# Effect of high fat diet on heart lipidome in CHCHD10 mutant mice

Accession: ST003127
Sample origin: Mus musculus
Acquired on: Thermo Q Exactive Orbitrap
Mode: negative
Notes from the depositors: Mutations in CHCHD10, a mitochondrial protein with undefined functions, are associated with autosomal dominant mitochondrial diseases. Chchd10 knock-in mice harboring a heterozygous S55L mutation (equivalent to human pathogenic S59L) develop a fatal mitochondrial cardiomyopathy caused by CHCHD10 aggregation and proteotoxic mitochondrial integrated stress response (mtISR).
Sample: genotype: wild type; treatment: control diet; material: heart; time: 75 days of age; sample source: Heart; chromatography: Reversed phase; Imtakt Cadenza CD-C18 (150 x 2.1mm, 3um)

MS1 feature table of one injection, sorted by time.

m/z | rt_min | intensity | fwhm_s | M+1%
870.6213 | 19.64 | 2.2e5 | 13 | -
1569.1822 | 19.64 | 1.9e5 | 7 | -
1367.4677 | 19.64 | 1.8e5 | 7 | 85
814.5441 | 19.64 | 1.7e5 | 8 | -
884.5774 | 19.64 | 1.2e5 | 10 | -
897.6340 | 19.64 | 7.5e4 | 6 | -
1564.1676 | 19.66 | 7.2e5 | 9 | 89
1562.1509 | 19.66 | 2.1e5 | 10 | 91
1509.1739 | 19.68 | 4.5e5 | 7 | 70
208.1544 | 19.68 | 4.2e5 | 12 | -
746.5722 | 19.68 | 2.6e5 | 7 | -
962.5675 | 19.68 | 2.2e5 | 13 | 57
1379.9739 | 19.68 | 2.2e5 | 9 | 154
1535.1884 | 19.68 | 1.9e5 | 10 | 67
208.4052 | 19.68 | 1.7e5 | 12 | -
831.9874 | 19.68 | 1.6e5 | 9 | 102
973.6888 | 19.68 | 1.1e5 | 10 | -
971.6792 | 19.68 | 1.0e5 | 7 | -
1365.9753 | 19.69 | 7.0e5 | 212 | 36
917.5749 | 19.69 | 2.4e5 | 10 | 45
1578.1503 | 19.69 | 1.4e5 | 9 | 93
729.5441 | 19.69 | 1.2e5 | 5 | -
1037.5878 | 19.69 | 8.2e4 | 8 | -
968.5828 | 19.71 | 1.9e5 | 15 | 63
601.5162 | 19.73 | 3.7e5 | 10 | 48
1562.2588 | 19.73 | 3.7e5 | 7 | 109
1355.8429 | 19.73 | 3.1e5 | 9 | 76
988.6967 | 19.73 | 1.7e5 | 7 | 74
1551.1823 | 19.73 | 1.3e5 | 14 | 82
1572.9358 | 19.73 | 7.6e4 | 8 | -
1391.4967 | 19.73 | 7.1e4 | 8 | -
997.1900 | 19.73 | 6.5e4 | 7 | -
793.5999 | 19.75 | 6.4e5 | 12 | -
703.5493 | 19.75 | 3.7e5 | 9 | 35
866.6290 | 19.75 | 3.2e5 | 17 | 43
924.6520 | 19.75 | 1.6e5 | 14 | -
887.5938 | 19.75 | 1.6e5 | 8 | 85
1594.2361 | 19.75 | 1.3e5 | 3 | -
939.6064 | 19.75 | 1.2e5 | 10 | -
200.9098 | 19.75 | 9.8e4 | 9 | -
930.6252 | 19.75 | 9.6e4 | 7 | -
1393.4902 | 19.75 | 7.0e4 | 15 | -
756.5554 | 19.77 | 7.0e5 | 10 | 43
1582.1759 | 19.77 | 4.5e5 | 9 | 91
814.5751 | 19.77 | 9.4e4 | 8 | -
1567.1972 | 19.77 | 7.8e4 | 6 | -
1553.2000 | 19.79 | 3.6e5 | 8 | 103
892.6060 | 19.79 | 1.5e5 | 14 | 80
845.6316 | 19.79 | 1.2e5 | 13 | -
923.6467 | 19.81 | 2.5e5 | 16 | -
872.6533 | 19.81 | 1.5e5 | 10 | -
1577.1941 | 19.81 | 1.2e5 | 8 | -
1590.1483 | 19.81 | 1.1e5 | 7 | -
1537.2013 | 19.81 | 1.1e5 | 13 | 113
294.1788 | 19.81 | 8.4e4 | 8 | -
1549.1512 | 19.81 | 6.5e4 | 7 | -
1514.1524 | 19.83 | 2.1e5 | 8 | 72
1485.1749 | 19.83 | 1.9e5 | 7 | 116
916.6464 | 19.83 | 1.1e5 | 8 | 49
1588.2717 | 19.83 | 9.0e4 | 5 | -
984.6846 | 19.83 | 6.5e4 | 8 | -
722.5145 | 19.83 | 6.1e4 | 10 | -
764.5598 | 19.85 | 6.2e5 | 14 | -
926.6109 | 19.85 | 5.0e5 | 13 | 54
866.5916 | 19.85 | 4.9e5 | 12 | 53
836.5437 | 19.85 | 3.5e5 | 12 | 55
1173.7352 | 19.85 | 3.4e5 | 9 | 57
819.6160 | 19.85 | 2.8e5 | 13 | -
848.5945 | 19.85 | 2.1e5 | 13 | -
1522.1221 | 19.85 | 2.0e5 | 7 | 95
886.5583 | 19.85 | 1.8e5 | 12 | -
857.5633 | 19.85 | 1.3e5 | 10 | -
856.5505 | 19.85 | 1.2e5 | 10 | -
1580.2185 | 19.85 | 1.0e5 | 6 | -
878.5362 | 19.85 | 6.5e4 | 15 | -
773.5324 | 19.85 | 5.6e4 | 28 | -
1261.7659 | 19.87 | 4.6e5 | 15 | 73
875.6145 | 19.87 | 3.1e5 | 13 | 48
842.6293 | 19.87 | 3.0e5 | 10 | 45
769.6198 | 19.87 | 2.6e5 | 12 | 75
1263.0721 | 19.87 | 2.2e5 | 6 | 60
1511.1865 | 19.87 | 2.1e5 | 17 | 82
879.5480 | 19.87 | 1.7e5 | 12 | -
1547.1200 | 19.87 | 1.1e5 | 9 | -
1331.0970 | 19.87 | 8.3e4 | 6 | 104
856.5061 | 19.87 | 7.7e4 | 9 | -
852.5269 | 19.87 | 7.3e4 | 14 | -
873.6573 | 19.87 | 7.1e4 | 13 | -
821.5523 | 19.87 | 5.6e4 | 10 | -
535.5204 | 19.89 | 2.9e5 | 9 | 44
868.6052 | 19.89 | 2.8e5 | 13 | -
586.4968 | 19.89 | 2.2e5 | 10 | 49
847.6954 | 19.89 | 1.5e5 | 6 | 58
1257.7328 | 19.89 | 1.5e5 | 19 | 92
861.7139 | 19.89 | 1.4e5 | 9 | -
1454.0984 | 19.89 | 1.2e5 | 7 | 91
875.7289 | 19.89 | 9.5e4 | 9 | 61
1520.1036 | 19.89 | 8.9e4 | 5 | -
862.5198 | 19.89 | 8.2e4 | 9 | -
664.5143 | 19.89 | 7.8e4 | 5 | -
